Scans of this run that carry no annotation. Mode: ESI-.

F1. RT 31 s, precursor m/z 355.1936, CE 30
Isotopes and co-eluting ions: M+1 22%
mz = 124.9907; relInt = 1 / mz = 183.0101; relInt = 3 / mz = 184.0168; relInt = 1 / mz = 355.1933; relInt = 100

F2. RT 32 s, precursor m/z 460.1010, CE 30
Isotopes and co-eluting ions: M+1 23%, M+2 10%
mz = 96.9599; relInt = 9 / mz = 112.0398; relInt = 7 / mz = 124.9923; relInt = 100

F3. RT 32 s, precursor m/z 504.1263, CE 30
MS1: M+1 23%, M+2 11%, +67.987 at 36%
mz = 96.9596; relInt = 10 / mz = 124.9914; relInt = 100 / mz = 156.0660; relInt = 2

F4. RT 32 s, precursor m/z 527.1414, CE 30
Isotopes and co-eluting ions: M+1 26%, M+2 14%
mz = 96.9599; relInt = 9 / mz = 124.9915; relInt = 100

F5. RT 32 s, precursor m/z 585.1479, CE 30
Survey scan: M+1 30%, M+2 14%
mz = 80.9645; relInt = 2 / mz = 96.9596; relInt = 7 / mz = 112.0395; relInt = 22 / mz = 124.9914; relInt = 100 / mz = 151.0521; relInt = 2 / mz = 237.0866; relInt = 3

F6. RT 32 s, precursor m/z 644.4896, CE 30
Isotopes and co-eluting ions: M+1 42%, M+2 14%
mz = 388.2496; relInt = 2 / mz = 644.4917; relInt = 100

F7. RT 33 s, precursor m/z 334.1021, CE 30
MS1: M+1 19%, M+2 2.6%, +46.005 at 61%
mz = 65.9988; relInt = 54 / mz = 80.9633; relInt = 2 / mz = 82.9606; relInt = 2 / mz = 90.0315; relInt = 2 / mz = 112.0403; relInt = 100 / mz = 119.0272; relInt = 2 / mz = 124.9906; relInt = 1 / mz = 126.9870; relInt = 5 / mz = 141.0201; relInt = 5 / mz = 151.0423; relInt = 1 / mz = 165.0630; relInt = 1 / mz = 176.0320; relInt = 2 / mz = 177.0678; relInt = 1 / mz = 178.0476; relInt = 1 / mz = 180.0267; relInt = 1 / mz = 183.0063; relInt = 1 / mz = 184.0177; relInt = 2 / mz = 327.1611; relInt = 42

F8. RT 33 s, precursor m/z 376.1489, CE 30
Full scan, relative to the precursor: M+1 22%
mz = 126.0583; relInt = 100 / mz = 161.0712; relInt = 1

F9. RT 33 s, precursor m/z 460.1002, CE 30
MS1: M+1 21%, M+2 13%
mz = 96.9599; relInt = 9 / mz = 112.0398; relInt = 6 / mz = 124.9915; relInt = 100

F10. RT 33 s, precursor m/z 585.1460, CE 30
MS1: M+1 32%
mz = 80.9659; relInt = 2 / mz = 96.9591; relInt = 6 / mz = 112.0402; relInt = 21 / mz = 124.9915; relInt = 100 / mz = 151.0487; relInt = 1 / mz = 237.0861; relInt = 3

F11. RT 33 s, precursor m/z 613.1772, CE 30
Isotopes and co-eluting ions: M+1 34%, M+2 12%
mz = 96.9601; relInt = 6 / mz = 124.9919; relInt = 100

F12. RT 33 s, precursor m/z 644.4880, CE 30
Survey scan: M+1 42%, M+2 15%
mz = 124.9920; relInt = 1 / mz = 388.2505; relInt = 2 / mz = 644.4935; relInt = 100

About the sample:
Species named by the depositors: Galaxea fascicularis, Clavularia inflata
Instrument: ABI Sciex 6600 TripleTOF
Study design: Two symbiotic corals, the stony coral Galaxea fascicularis and the soft coral Clavularia inflata, were exposed to acute heat stress (33 °C for 72 h) or kept at 27 °C. Whole holobiont metabolomes were compared to identify lineage-specific thermal responses.
Time: 72 h
Material: whole coral holobiont
Treatment: control (27 °C)
Method: HILIC, negative mode
Sample: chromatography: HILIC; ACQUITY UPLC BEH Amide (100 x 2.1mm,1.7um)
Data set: Lineage-Specific Thermal Tolerance Mechanisms in Stony and Soft Corals: Insights from Photophysiology and Metabolomics
Accession: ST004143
